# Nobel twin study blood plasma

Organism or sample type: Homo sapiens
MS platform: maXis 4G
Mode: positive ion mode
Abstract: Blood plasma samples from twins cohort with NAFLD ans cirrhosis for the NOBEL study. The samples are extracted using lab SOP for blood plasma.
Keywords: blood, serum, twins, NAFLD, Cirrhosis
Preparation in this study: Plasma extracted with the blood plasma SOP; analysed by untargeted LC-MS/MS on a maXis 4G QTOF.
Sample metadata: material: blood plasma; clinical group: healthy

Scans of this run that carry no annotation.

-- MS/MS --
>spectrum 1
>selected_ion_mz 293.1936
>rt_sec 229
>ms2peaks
211.1285; 1000
230.1066; 940
212.0943; 723
220.1352; 679
194.0854; 651
248.1172; 632
156.1375; 325
202.1260; 245
257.1165; 217
231.1072; 164
157.0526; 128
212.1331; 118
293.1927; 110
171.0677; 109
193.1196; 91
239.1049; 86
258.1242; 72
280.1921; 69

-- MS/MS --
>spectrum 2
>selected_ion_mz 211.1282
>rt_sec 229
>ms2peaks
149.0599; 1000
105.0323; 511
150.0647; 168
211.1281; 99
156.1406; 80
207.1312; 77
95.0502; 37
106.0341; 34
181.1168; 30
194.0884; 28
123.0416; 26
137.0637; 25
193.1204; 25
175.1158; 24
187.0843; 20

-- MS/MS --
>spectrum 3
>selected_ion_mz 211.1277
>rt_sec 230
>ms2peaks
149.0597; 1000
105.0335; 435
150.0637; 127
106.0359; 31
77.0374; 28
207.1262; 22

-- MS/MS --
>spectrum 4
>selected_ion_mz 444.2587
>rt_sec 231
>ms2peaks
233.0783; 1000
444.2581; 980
216.1212; 379
230.1391; 320
234.0816; 122
123.1191; 89
173.0836; 63
159.0621; 60
231.1427; 57
81.0696; 47
217.1234; 47
218.1291; 38
205.1314; 32
84.0795; 31
129.0574; 29
285.1099; 27
102.0895; 26
156.1376; 26

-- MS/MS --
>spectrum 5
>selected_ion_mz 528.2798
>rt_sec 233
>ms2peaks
86.0960; 1000
132.0999; 568
110.0698; 373
234.1257; 251
166.0629; 187
251.1507; 184
397.6844; 182
454.2408; 179
437.2276; 164
334.1511; 159
440.2406; 159
173.1290; 156
406.1951; 151
261.1322; 146
197.0929; 135
313.2177; 135
247.0602; 133
303.1532; 130

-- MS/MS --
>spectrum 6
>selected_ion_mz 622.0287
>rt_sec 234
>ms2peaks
622.0297; 1000
120.0796; 203
540.0012; 114
243.9413; 66
110.0724; 48
84.0795; 46
289.9425; 45
247.9361; 39
287.9500; 38
393.9710; 38
477.9795; 37
413.9765; 33
366.0641; 33
184.0771; 32
475.9912; 32
324.1093; 32
185.0833; 31
225.9286; 31

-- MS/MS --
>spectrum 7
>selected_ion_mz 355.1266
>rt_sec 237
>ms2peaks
355.1290; 1000
323.0979; 448
324.0960; 154
255.0384; 85
86.0976; 72
353.2007; 68
204.1453; 61
234.1620; 61
198.1296; 59
342.0807; 57
284.8474; 56
171.0613; 55
176.9147; 53
337.1104; 52
152.0777; 51
311.2331; 51
280.0111; 49
184.0750; 48

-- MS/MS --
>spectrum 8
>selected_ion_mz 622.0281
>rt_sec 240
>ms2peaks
622.0305; 1000
290.9248; 103
540.0012; 92
287.9386; 78
227.9275; 54
309.9563; 50
333.9418; 48
275.1370; 47
247.9350; 45
265.9391; 45
104.1077; 44
185.9747; 43
542.9964; 42
373.9638; 41
558.0104; 41
184.0737; 40
233.0331; 39
351.9619; 38

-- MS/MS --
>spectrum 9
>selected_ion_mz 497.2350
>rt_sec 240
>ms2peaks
303.1957; 1000
257.1890; 567
304.2055; 359
321.2047; 285
285.1845; 276
258.1932; 232
239.1774; 172
197.1327; 163
227.1446; 111
245.1545; 107
199.1507; 92
286.1897; 85
159.1193; 76
183.1141; 70
322.2218; 69
322.2083; 64
158.1029; 62
228.1498; 61

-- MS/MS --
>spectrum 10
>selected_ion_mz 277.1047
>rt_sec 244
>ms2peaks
277.1051; 1000
232.1698; 279
120.0798; 70
233.1691; 21
214.1513; 21
215.1454; 14
120.1111; 12
207.0453; 11
245.8497; 11
171.0410; 10
112.1121; 9
111.0745; 9
118.0657; 9
204.1725; 9
98.0603; 8
160.0349; 8
118.0914; 8
126.0617; 8

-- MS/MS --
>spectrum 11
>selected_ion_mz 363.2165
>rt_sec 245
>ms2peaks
163.1110; 1000
183.1123; 500
209.1164; 493
341.1913; 388
193.1318; 373
229.0456; 358
117.0803; 351
257.0703; 351
257.1446; 321
309.6857; 321
319.1599; 306
176.0672; 298
253.1899; 298
340.9001; 298
181.0676; 291
147.0813; 284
166.9495; 284
169.1026; 284

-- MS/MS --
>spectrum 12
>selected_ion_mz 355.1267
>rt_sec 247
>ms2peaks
323.0994; 1000
355.1296; 519
279.1151; 160
297.1204; 78
323.0442; 71
86.0947; 58
324.1013; 58
171.0972; 55
193.1775; 51
145.1002; 50
161.1375; 49
155.0842; 38
282.1115; 37
216.1221; 36
310.0352; 36
353.1820; 36
84.0466; 35
169.0732; 34

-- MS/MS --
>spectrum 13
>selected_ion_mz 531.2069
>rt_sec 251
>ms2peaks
531.2073; 1000
199.0231; 312
217.0309; 235
529.6222; 147
268.0935; 139
408.0563; 136
322.0322; 128
208.0879; 125
263.0695; 125
299.2120; 125
463.1409; 123
271.0273; 120
529.4481; 120
152.1075; 115
190.9564; 115
214.9795; 115
476.0624; 112
233.1772; 109

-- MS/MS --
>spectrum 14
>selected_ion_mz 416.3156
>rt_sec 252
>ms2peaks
416.3156; 1000
299.1389; 892
300.1429; 155
271.1421; 63
211.1219; 52
225.0991; 47
239.1184; 33
301.1454; 33
257.1230; 30
224.0955; 26
226.1059; 26
284.1142; 25
194.0909; 24
272.1451; 22
208.1089; 20

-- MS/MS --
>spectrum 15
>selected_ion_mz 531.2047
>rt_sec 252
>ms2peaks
531.2089; 1000
101.0689; 397
355.1750; 256
484.2285; 231
217.0375; 209
221.1504; 209
374.1638; 209
482.2675; 192
519.5165; 188
344.0995; 179
497.3237; 179
141.0651; 175
136.0209; 171
274.1039; 167
341.2609; 167
477.7086; 167
502.5980; 167
417.0346; 162

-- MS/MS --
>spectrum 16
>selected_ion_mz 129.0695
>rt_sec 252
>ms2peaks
129.0708; 1000
110.9749; 138
87.9542; 89
88.9794; 81
101.0223; 81
110.0127; 72
127.0523; 70
85.0755; 66

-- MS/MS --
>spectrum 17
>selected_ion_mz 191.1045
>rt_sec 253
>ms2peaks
191.1067; 1000
130.0649; 775
146.9960; 690
167.0447; 690
164.9911; 648
181.0647; 592
167.0773; 578
148.9480; 564
165.0784; 564
99.0094; 535
145.0500; 535
76.9289; 521
76.9639; 493
109.1040; 451
146.0220; 451
97.0640; 437
130.0485; 437
150.0140; 423

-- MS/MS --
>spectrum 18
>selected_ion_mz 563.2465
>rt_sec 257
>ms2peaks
563.2491; 1000
387.2162; 477
538.1730; 278
389.2231; 270
129.1022; 219
234.0188; 196
199.0203; 193
520.1241; 173
442.1137; 170
171.0782; 153
362.1243; 153
488.2845; 148
332.1174; 142
269.0642; 136
543.5227; 134
232.0954; 131
350.1966; 131
196.1005; 128

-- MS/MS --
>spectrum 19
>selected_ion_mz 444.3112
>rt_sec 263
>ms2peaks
444.3105; 1000
299.1380; 175
348.1393; 175
397.4178; 101
385.1953; 96
193.1008; 94
387.2526; 92
181.1238; 90
162.0564; 83
299.2036; 81
430.9164; 81
239.1227; 79
403.1998; 79
269.1940; 77
370.1381; 74
428.3291; 72
299.0808; 70
424.1974; 70

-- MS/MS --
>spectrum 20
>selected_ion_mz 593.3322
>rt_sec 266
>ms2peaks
593.3353; 1000
344.1709; 970
343.1654; 736
184.0711; 333
345.1734; 249
468.2502; 210
591.3199; 197
285.1579; 190
469.2433; 115
211.1201; 106
212.1267; 96
271.1260; 70
269.1232; 66
346.1739; 66
143.0020; 61
180.0973; 60
415.2793; 60
414.2632; 55

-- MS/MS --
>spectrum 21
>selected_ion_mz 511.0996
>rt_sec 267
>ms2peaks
335.0688; 1000
249.0303; 973
337.0663; 450
121.0284; 266
336.0735; 227
251.0270; 204
250.0360; 193
141.0173; 114
154.9847; 86
338.0645; 64
85.0275; 57
159.0298; 38
122.0314; 37
396.2186; 33
199.1216; 31
335.0201; 26
477.2873; 25
272.1244; 25

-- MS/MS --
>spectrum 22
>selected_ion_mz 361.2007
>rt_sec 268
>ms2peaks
121.0639; 1000
163.1129; 855
145.1005; 726
167.0674; 669
223.0942; 565
163.0778; 468
257.1885; 460
274.1008; 419
326.1909; 419
131.0825; 403
105.0690; 371
147.0835; 363
256.1889; 347
166.0645; 331
175.1225; 331
197.1278; 331
235.1389; 331
95.0877; 323

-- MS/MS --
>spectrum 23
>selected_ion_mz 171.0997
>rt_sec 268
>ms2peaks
171.0988; 1000
95.0847; 212
165.0063; 199
108.0929; 121
147.0062; 113
109.0972; 103
153.9637; 99
139.0750; 89
97.0093; 79
104.0093; 71
128.0164; 71
113.9635; 69
132.0028; 67
149.9429; 67
128.9814; 62
153.0929; 54
145.0723; 30

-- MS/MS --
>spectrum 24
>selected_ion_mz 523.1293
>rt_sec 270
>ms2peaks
261.0573; 1000
347.0993; 875
348.2147; 739
288.1646; 318
121.0268; 254
350.2117; 254
219.0445; 229
249.0303; 207
335.0726; 196
457.9968; 186
159.1201; 182
250.0329; 182
259.0582; 182
349.2249; 179
242.1214; 168
213.1690; 161
178.0607; 157
516.5034; 157

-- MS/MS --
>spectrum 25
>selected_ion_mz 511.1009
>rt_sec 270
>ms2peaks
335.0684; 1000
249.0318; 605
337.0654; 335
336.0728; 226
251.0282; 147
121.0282; 143
250.0334; 106
154.9896; 80
336.2157; 60
113.0220; 57
338.0699; 55
159.0276; 52
156.9872; 41
252.0315; 41
412.2846; 37
289.0592; 30
85.0261; 30
122.0337; 29

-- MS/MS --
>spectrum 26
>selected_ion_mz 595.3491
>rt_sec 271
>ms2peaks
595.3479; 1000
184.0735; 929
345.1791; 660
592.3364; 635
470.2667; 571
593.3213; 394
576.3252; 316
395.0290; 302
180.0992; 230
86.0965; 209
502.0929; 209
346.1831; 206
285.1579; 202
87.0560; 181
574.2838; 181
372.9816; 177
220.0992; 163
125.0009; 160

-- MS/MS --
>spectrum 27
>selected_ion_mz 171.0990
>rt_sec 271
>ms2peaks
171.0988; 1000
115.0250; 109
145.0736; 106
131.0051; 86
103.0189; 85
131.9305; 81
155.1041; 76
153.1306; 67
153.0198; 63
116.0314; 58
149.9347; 56
107.9605; 55
100.9933; 44
133.9899; 44
153.0932; 44

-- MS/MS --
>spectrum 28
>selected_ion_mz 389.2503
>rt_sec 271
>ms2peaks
389.2529; 1000
387.2359; 180
205.1323; 83
371.2454; 69
387.1849; 47
246.1028; 46
373.9716; 45
227.1484; 44
255.2137; 42
349.0079; 42
343.1344; 40
310.1507; 40
178.9999; 39
177.1653; 38
299.1446; 38
121.1019; 37
163.0722; 36
309.1980; 36

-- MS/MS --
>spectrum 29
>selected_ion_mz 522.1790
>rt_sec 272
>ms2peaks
522.1771; 1000
346.1455; 625
347.1491; 282
346.1909; 266
112.0748; 199
233.0580; 179
162.0259; 148
261.0575; 148
199.0704; 139
348.2107; 129
136.9278; 124
184.0773; 120
365.9319; 112
247.9799; 110
86.0970; 108
130.9986; 108
379.1444; 108
520.1876; 103

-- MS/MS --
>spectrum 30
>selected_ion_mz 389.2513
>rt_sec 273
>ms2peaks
389.2519; 1000
387.2220; 148
253.1978; 139
216.1203; 70
255.0830; 70
371.1886; 69
161.0154; 68
149.0635; 66
179.0355; 63
122.0732; 62
251.1925; 62
271.0989; 62
319.1473; 60
206.1396; 59
153.0867; 56
209.0766; 56
239.1721; 56
77.0043; 55

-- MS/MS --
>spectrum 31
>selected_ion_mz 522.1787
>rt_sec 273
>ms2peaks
522.1802; 1000
346.1520; 353
326.1137; 223
271.0876; 219
142.9439; 212
261.0574; 198
262.0592; 194
141.0203; 187
273.0522; 180
416.1529; 177
395.1158; 170
263.0593; 166
343.1161; 163
484.8490; 163
179.1026; 159
360.9253; 159
192.8526; 152
331.9804; 152

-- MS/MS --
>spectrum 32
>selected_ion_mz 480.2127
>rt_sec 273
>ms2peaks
201.0525; 1000
480.2079; 612
452.2188; 391
287.1369; 321
299.1407; 321
272.1117; 197
453.2168; 174
281.9693; 165
300.1473; 165
115.0568; 159
199.1534; 159
277.1536; 144
143.0502; 132
151.1047; 129
173.0620; 129
182.1083; 129
289.2274; 129
216.0669; 126

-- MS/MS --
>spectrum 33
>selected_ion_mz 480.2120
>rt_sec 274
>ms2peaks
287.1390; 1000
299.1438; 664
201.0518; 560
480.2174; 509
194.0810; 346
302.1740; 278
452.2140; 235
288.1434; 182
271.1438; 160
211.1245; 135
392.1967; 133
300.1434; 132
281.0892; 115
112.0730; 107
303.1852; 105
145.1005; 102
201.1670; 96
263.0408; 96

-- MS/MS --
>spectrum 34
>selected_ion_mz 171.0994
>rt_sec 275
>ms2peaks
171.1006; 1000
160.0728; 123
139.0683; 107
88.0094; 87
110.9761; 83
90.9012; 77
88.9529; 68
106.0196; 65
100.0750; 60
153.0184; 55
128.1438; 53
131.9311; 51
149.9621; 51
149.9365; 49
157.0745; 48
128.9868; 44
149.0563; 44
156.0896; 44

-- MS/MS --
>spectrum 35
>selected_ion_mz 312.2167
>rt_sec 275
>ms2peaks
312.2145; 1000
85.0276; 708
250.0617; 102
310.1982; 96
207.1178; 85
109.0995; 79
160.9520; 79
175.1093; 77
257.1689; 76
173.1013; 74
278.2082; 74
118.9899; 70
152.9480; 70
196.0382; 70
159.0802; 68
181.1234; 68
297.1823; 68
107.0861; 64

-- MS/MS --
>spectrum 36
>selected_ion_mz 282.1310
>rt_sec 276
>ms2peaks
282.1342; 1000
247.2432; 212
267.1232; 172
248.1737; 157
263.1317; 154
113.0656; 148
249.9690; 138
136.8820; 126
161.1330; 126
98.9755; 120
184.1778; 117
125.9834; 111
182.9021; 111
123.0487; 108
257.1194; 105
205.0031; 102
214.9898; 102
265.2497; 102

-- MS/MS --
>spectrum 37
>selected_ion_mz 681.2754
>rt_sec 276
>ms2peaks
649.2529; 1000
681.2770; 636
205.0995; 467
650.2509; 242
220.0597; 208
514.1868; 197
631.2374; 183
190.0833; 175
299.1358; 169
104.1111; 161
372.1324; 161
301.1157; 156
188.0724; 153
315.1198; 153
207.1156; 147
132.0834; 144
266.1519; 142
645.2202; 142

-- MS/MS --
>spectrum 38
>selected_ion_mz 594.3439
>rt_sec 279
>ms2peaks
184.0731; 1000
594.3357; 396
104.1078; 277
434.2146; 219
204.0885; 195
124.9981; 189
169.1054; 152
221.0549; 149
592.2832; 143
153.0206; 140
592.6618; 137
592.4902; 134
448.2622; 128
206.1117; 125
300.9135; 125
383.1049; 122
592.3276; 120
402.1349; 117

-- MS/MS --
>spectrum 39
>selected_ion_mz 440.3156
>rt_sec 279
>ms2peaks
440.3189; 1000
164.9297; 306
81.0723; 168
287.1881; 152
397.3166; 149
425.2933; 149
424.2548; 138
202.0497; 133
311.1974; 125
205.1279; 122
140.0727; 117
123.1155; 114
150.1221; 114
306.1037; 111
183.0663; 108
187.1476; 103
199.9468; 103
200.0979; 100

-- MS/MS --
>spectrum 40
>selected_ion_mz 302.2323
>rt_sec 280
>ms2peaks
302.2346; 1000
85.0277; 428
243.1605; 164
123.1178; 65
244.1640; 44
245.1583; 27
285.1819; 26
141.1301; 24
281.0717; 24
86.0312; 22
145.1046; 20
149.1012; 20
248.0996; 20
144.1015; 19
273.1882; 17
134.1101; 17
125.0033; 16
201.0563; 16

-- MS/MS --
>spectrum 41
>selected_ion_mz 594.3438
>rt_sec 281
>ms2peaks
184.0736; 1000
592.3238; 930
594.3392; 700
104.1059; 497
591.3239; 427
574.3077; 377
250.0070; 277
466.2314; 240
173.0916; 237
133.0980; 210
136.9237; 207
299.1399; 190
584.5079; 190
182.0713; 173
400.2151; 173
453.1444; 167
471.1824; 167
487.1456; 167

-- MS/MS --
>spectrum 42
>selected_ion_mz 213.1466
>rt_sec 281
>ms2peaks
213.1468; 1000
84.9587; 112
211.0698; 108
83.0861; 77
125.9797; 73
102.9674; 70
115.0578; 68
123.0827; 62
152.9330; 60
79.0550; 56
126.1213; 56
111.0766; 54
195.1077; 54
196.0006; 54
189.0283; 48
112.9889; 41
119.0878; 41
184.0757; 35

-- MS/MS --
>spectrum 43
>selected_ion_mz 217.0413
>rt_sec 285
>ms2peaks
217.0429; 1000
181.0624; 264
182.0734; 165
170.0695; 125
153.0703; 86
133.0628; 80
154.0086; 80
158.1522; 76
134.1068; 74
165.0905; 72
210.1106; 61
199.1112; 55
169.0754; 53
211.2637; 49
166.0731; 40
172.1680; 34

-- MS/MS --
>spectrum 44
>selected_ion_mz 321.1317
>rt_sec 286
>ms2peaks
321.1332; 1000
319.2591; 327
107.0510; 213
171.1167; 185
173.1250; 177
229.0858; 177
106.0767; 173
261.1788; 173
97.0282; 169
318.8881; 169
80.9081; 161
284.9272; 157
174.9978; 150
277.2065; 146
135.0048; 142
167.0954; 142
112.0463; 138
235.0332; 138

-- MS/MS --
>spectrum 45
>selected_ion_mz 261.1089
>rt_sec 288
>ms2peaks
261.1118; 1000
125.0971; 179
141.0922; 160
157.0714; 112
171.0853; 112
183.1477; 105
184.0725; 105
173.9442; 103
170.0714; 100
198.1241; 95
243.0645; 91
161.1096; 88
176.0282; 88
178.0595; 79
201.1518; 79
77.9935; 76
99.0807; 76
129.0897; 76

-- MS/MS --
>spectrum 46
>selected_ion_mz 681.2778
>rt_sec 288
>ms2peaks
429.1679; 1000
299.1411; 872
271.1407; 233
649.2580; 136
300.1454; 116
239.1200; 112
430.1674; 103
681.2867; 100
136.0740; 96
384.1617; 96
314.1736; 93
388.1549; 93
267.1150; 91
482.1597; 90
212.1307; 88
484.1666; 88
257.0965; 85
269.1273; 83

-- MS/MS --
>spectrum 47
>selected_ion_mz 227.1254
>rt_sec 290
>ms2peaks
227.1255; 1000
211.1306; 118
122.1038; 115
143.9933; 108
171.0283; 98
149.1001; 88
147.1119; 86
209.0275; 86
84.9614; 81
202.9200; 81
184.9780; 79
191.1151; 79
125.9891; 76
163.0226; 76
204.9636; 76
145.0983; 74
121.1010; 71
83.0852; 66

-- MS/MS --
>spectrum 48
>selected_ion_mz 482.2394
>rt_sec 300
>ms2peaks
306.2063; 1000
307.2091; 251
151.0771; 218
86.0981; 188
217.0384; 137
218.0460; 125
191.1068; 88
217.0856; 80
289.1818; 76
219.0398; 74
271.2119; 70
152.0615; 68
245.0849; 58
139.1153; 54
308.2071; 52
230.1643; 49
163.0730; 48
195.0695; 44

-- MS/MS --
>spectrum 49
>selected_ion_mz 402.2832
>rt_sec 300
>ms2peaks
402.2793; 1000
95.0763; 125
133.0908; 120
141.0802; 120
164.1570; 111
203.0709; 111
267.1641; 111
219.1207; 108
400.2398; 106
156.9455; 101
153.0548; 98
352.2594; 98
145.0545; 96
163.1480; 96
209.0727; 96
212.0566; 93
123.1152; 91
117.0785; 88

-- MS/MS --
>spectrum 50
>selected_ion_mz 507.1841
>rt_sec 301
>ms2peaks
505.2086; 1000
332.1914; 545
329.1761; 516
443.1476; 424
443.1213; 247
154.9346; 213
261.1108; 189
331.1760; 184
362.1105; 174
189.0896; 168
285.1881; 168
439.8500; 161
177.9432; 158
236.0927; 150
255.2108; 150
484.1795; 150
214.1475; 126
216.9869; 126

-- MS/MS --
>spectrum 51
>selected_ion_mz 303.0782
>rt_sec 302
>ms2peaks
217.0411; 1000
182.0714; 263
219.0388; 154
181.0650; 154
218.0439; 85
183.0725; 49
303.0794; 39
220.0404; 25
152.0611; 25
131.0849; 24

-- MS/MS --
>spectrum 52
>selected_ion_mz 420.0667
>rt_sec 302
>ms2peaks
334.0290; 1000
420.0681; 646
288.0234; 528
336.0264; 255
168.9877; 210
335.0333; 195
290.0219; 159
337.0277; 72
260.0047; 69
291.0286; 66
226.0427; 61
299.1417; 52
177.0893; 49
289.0242; 46
137.0575; 45
207.1049; 42
131.0879; 39
333.9793; 35

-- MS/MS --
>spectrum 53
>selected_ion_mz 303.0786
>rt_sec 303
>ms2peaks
217.0408; 1000
219.0367; 417
182.0708; 238
218.0455; 220
181.0700; 155
187.1207; 74
152.0624; 63
217.0070; 63
180.1035; 62
183.0778; 51
221.1648; 50
286.1753; 48
225.2257; 47
241.0670; 45
200.0714; 44
111.1171; 42
159.0130; 39
215.0717; 39

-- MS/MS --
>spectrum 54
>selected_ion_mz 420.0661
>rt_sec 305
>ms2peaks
334.0291; 1000
288.0254; 469
420.0644; 460
336.0245; 267
290.0231; 160
335.0307; 102
101.0529; 98
289.0269; 92
120.0421; 89
337.0257; 79
177.0096; 72
353.1891; 72
290.0017; 69
292.1455; 68
213.1496; 66
168.9872; 65
363.6596; 65
400.2532; 62

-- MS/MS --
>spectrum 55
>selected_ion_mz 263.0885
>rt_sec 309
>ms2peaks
263.0896; 1000
196.1655; 88
159.0223; 86
151.1457; 82
181.0818; 82
193.0229; 79
201.1481; 77
163.0427; 75
211.0464; 75
84.0815; 73
129.0936; 71
261.1088; 71
202.1187; 70
81.0351; 68
116.9899; 68
135.0802; 64
165.0481; 60
181.0652; 60

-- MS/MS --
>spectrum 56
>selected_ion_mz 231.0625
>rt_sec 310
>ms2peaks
231.0629; 1000
86.0964; 114
220.0885; 102
125.0231; 89
104.1066; 71
184.0470; 71
84.9605; 69
181.0435; 69
128.0818; 67
210.0901; 67
111.0815; 63
195.1335; 59
154.0792; 55
140.9778; 53
189.0117; 53
133.0993; 51
124.0854; 49
115.0736; 47

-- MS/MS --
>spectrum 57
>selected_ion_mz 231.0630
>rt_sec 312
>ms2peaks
231.0634; 1000
210.0978; 103
195.1378; 101
206.1721; 93
137.0105; 87
152.9911; 85
135.0055; 79
153.0935; 79
97.9908; 75
145.0166; 71
189.0683; 71
148.9709; 65
181.0374; 65
225.0087; 65
96.0909; 61
130.0856; 53
134.9831; 53
215.1663; 53

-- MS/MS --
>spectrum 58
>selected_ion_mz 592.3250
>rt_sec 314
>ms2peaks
184.0744; 1000
592.3292; 736
104.1063; 479
576.3385; 130
415.2827; 102
590.3163; 98
416.3386; 92
185.0731; 85
574.3152; 83
401.0125; 76
466.2328; 72
557.3002; 72
343.1791; 68
414.2286; 67
572.3004; 67
259.1124; 56
504.2775; 56
564.9083; 56

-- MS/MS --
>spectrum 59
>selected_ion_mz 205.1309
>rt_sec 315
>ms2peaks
138.1258; 1000
205.1291; 837
178.1219; 665
194.1073; 346
111.1128; 308
165.1405; 211
162.9957; 173
96.0798; 159
172.0099; 145
164.0797; 131
82.0660; 121
95.0841; 121
119.0846; 121
149.0606; 118
105.0322; 111
110.0198; 100
104.9491; 76
183.1459; 76

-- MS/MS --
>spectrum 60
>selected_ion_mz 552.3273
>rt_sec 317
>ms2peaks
184.0727; 1000
552.3254; 707
104.1060; 389
124.9993; 209
185.0766; 131
86.0949; 129
378.2692; 117
534.3125; 101
240.2850; 98
550.3090; 98
145.1018; 96
115.9691; 86
545.2843; 86
255.1803; 84
84.0835; 79
374.2704; 75
549.3058; 73
81.0659; 70

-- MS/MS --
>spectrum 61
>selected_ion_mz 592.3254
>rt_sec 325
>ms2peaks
184.0702; 1000
592.3277; 663
104.1072; 413
589.3045; 291
86.0880; 238
264.2471; 198
185.0753; 183
127.0793; 177
590.3182; 134
199.1519; 131
148.1188; 128
121.1053; 125
395.2196; 119
105.1078; 116
232.9182; 108
247.1095; 108
427.2054; 105
149.0627; 102

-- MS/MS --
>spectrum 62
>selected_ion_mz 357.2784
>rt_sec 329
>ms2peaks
357.2774; 1000
189.1645; 165
161.1303; 155
81.0717; 153
221.1575; 140
135.1168; 120
195.1367; 120
175.1507; 109
119.0860; 103
133.0999; 103
229.1970; 98
275.2092; 95
107.0865; 90
147.1206; 86
209.1575; 84
257.2274; 83
261.1747; 81
165.0826; 79

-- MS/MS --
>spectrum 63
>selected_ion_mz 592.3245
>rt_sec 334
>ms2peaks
592.3304; 1000
184.0731; 902
104.1059; 668
124.9983; 360
400.2520; 313
148.0037; 214
126.0216; 211
133.0855; 188
86.0914; 146
415.2967; 146
590.3233; 137
89.0613; 128
537.2270; 116
395.2254; 107
221.1479; 102
102.0629; 100
129.1001; 97
147.0941; 95

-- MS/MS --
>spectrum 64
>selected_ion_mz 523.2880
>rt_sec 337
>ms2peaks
345.2439; 1000
521.2750; 972
523.2924; 581
347.2476; 371
346.2442; 276
309.2773; 189
255.1623; 156
347.2753; 133
348.2614; 130
431.8644; 125
102.0703; 86
149.1341; 85
124.1193; 83
373.7424; 83
506.3405; 83
93.0554; 72
268.2617; 72
321.0505; 72

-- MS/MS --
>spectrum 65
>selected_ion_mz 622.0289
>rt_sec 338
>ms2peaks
622.0293; 1000
540.0026; 119
184.0745; 62
129.1028; 59
373.9663; 56
475.9852; 50
104.1108; 47
618.5290; 44
185.0950; 42
612.2322; 40
606.2335; 38
182.9691; 36
333.9491; 36
84.0451; 35
612.9578; 34
243.0343; 33
355.2790; 33
615.3281; 32

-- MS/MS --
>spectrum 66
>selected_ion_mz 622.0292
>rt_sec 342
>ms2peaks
622.0277; 1000
477.9896; 103
129.1019; 98
163.1468; 87
270.9280; 69
539.9987; 67
126.0211; 59
227.9241; 59
184.0775; 56
617.0678; 53
616.9689; 45
394.2808; 41
425.3452; 41
226.9246; 41
426.3428; 40
618.3808; 40
609.0435; 39
620.3616; 38

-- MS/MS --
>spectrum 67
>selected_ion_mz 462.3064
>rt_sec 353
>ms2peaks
286.2745; 1000
149.0237; 855
177.0547; 842
268.2626; 694
223.0970; 452
245.0798; 428
226.2526; 269
287.2788; 181
269.2670; 156
285.1869; 83
251.0746; 75
224.0990; 64
150.0250; 61
244.2603; 59
223.0414; 58
353.1193; 58
227.2619; 54
195.0124; 49

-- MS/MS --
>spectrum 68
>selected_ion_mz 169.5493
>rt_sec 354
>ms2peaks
109.0648; 1000
93.0097; 865
132.9952; 595
135.0820; 595
135.9043; 581
139.0114; 581
167.0472; 567
111.0411; 514
121.0045; 514
132.0377; 473
112.0008; 446
153.1209; 446
97.0301; 432
149.0208; 432
154.0775; 432
105.0118; 419
93.9875; 162

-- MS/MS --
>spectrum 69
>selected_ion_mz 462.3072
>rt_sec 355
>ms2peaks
177.0539; 1000
286.2754; 756
245.0784; 600
223.0940; 570
149.0235; 430
268.2645; 396
446.2606; 196
150.0269; 134
269.2670; 132
178.0598; 114
165.1604; 110
189.1629; 110
287.2767; 96
109.0992; 84
186.0055; 77
444.2924; 76
163.1469; 64
217.0419; 59

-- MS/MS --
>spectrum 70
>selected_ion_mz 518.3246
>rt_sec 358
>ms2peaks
184.0748; 1000
285.1115; 397
315.0298; 328
428.1242; 160
324.2874; 157
327.2859; 143
333.0491; 141
345.1653; 132
508.0074; 130
141.0171; 124
177.1573; 121
288.0531; 121
314.1130; 121
133.0836; 116
173.0333; 113
164.0647; 107
298.1253; 107
311.2140; 107

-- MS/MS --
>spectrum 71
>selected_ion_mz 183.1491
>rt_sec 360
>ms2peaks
156.1370; 1000
183.1467; 521
143.9998; 235
152.0212; 151
141.9614; 130
112.9654; 114
151.0394; 111
137.1295; 105
149.0263; 99
160.9674; 99
115.9466; 90
158.9521; 87
139.9954; 81
140.9559; 66
130.0085; 57
159.9617; 57
117.9430; 45
100.8849; 42

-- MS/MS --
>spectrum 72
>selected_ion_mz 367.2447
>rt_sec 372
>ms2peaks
367.2482; 1000
365.2324; 174
93.0721; 107
97.0671; 98
181.1034; 89
204.0384; 87
135.0828; 81
320.1048; 81
348.2703; 78
159.1194; 76
225.0463; 76
139.0776; 70
155.0916; 70
245.0803; 70
335.2150; 70
188.1410; 69
208.0825; 69
221.1348; 69

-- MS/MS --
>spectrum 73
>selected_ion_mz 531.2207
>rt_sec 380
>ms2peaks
531.2177; 1000
184.0721; 746
355.1872; 489
104.1084; 389
465.2396; 157
125.0012; 135
309.1764; 115
516.2959; 93
485.2054; 89
349.1482; 76
76.0411; 74
356.1928; 70
417.1982; 70
347.2045; 65
258.1588; 61
232.1089; 60
205.1258; 58
156.0647; 57

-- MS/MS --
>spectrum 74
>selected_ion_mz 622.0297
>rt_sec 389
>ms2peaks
622.0302; 1000
540.0027; 202
287.2025; 157
205.1218; 69
131.0850; 68
274.9348; 61
289.9456; 58
393.9703; 49
217.1170; 48
245.9374; 45
228.9080; 44
590.1100; 43
145.0490; 42
333.9525; 40
243.9353; 39
227.9280; 38
475.9963; 38
285.9469; 36
